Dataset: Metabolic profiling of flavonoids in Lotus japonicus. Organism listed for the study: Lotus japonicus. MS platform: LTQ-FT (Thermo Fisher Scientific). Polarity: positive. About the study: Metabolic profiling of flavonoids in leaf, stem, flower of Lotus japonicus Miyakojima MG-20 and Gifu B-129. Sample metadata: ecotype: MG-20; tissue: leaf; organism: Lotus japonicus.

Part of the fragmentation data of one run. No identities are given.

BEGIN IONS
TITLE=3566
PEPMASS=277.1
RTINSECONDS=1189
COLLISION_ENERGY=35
98.0 100
260.1 74
261.2 4
END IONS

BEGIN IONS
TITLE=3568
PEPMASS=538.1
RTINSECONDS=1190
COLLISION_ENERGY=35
408.6 100
279.1 7
END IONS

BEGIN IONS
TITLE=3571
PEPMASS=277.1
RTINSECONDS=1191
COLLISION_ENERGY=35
98.0 100
260.1 76
261.2 6
END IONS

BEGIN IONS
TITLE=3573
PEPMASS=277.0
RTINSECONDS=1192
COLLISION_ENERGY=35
98.0 100
260.1 80
261.1 4
END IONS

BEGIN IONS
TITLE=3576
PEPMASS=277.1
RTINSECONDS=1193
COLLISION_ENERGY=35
98.0 100
260.1 81
261.2 5
99.1 3
END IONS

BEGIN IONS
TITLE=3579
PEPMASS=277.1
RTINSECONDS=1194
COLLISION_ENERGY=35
98.0 100
260.1 76
261.2 4
99.1 3
END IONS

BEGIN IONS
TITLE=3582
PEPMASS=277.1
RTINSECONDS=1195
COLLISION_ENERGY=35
98.0 100
260.1 74
261.2 5
END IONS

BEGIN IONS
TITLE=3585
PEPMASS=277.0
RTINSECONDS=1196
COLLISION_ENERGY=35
98.0 100
260.1 71
261.2 4
END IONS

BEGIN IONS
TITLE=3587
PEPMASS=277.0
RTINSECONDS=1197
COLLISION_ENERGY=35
98.1 100
260.1 76
261.2 7
END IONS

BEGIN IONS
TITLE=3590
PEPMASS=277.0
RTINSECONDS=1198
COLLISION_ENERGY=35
98.0 100
260.1 78
261.2 4
END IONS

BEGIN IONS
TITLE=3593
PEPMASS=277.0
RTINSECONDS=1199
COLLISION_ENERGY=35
98.0 100
260.1 75
261.2 5
END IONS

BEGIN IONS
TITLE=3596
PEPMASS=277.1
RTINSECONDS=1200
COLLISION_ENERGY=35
98.0 100
260.2 76
261.1 5
END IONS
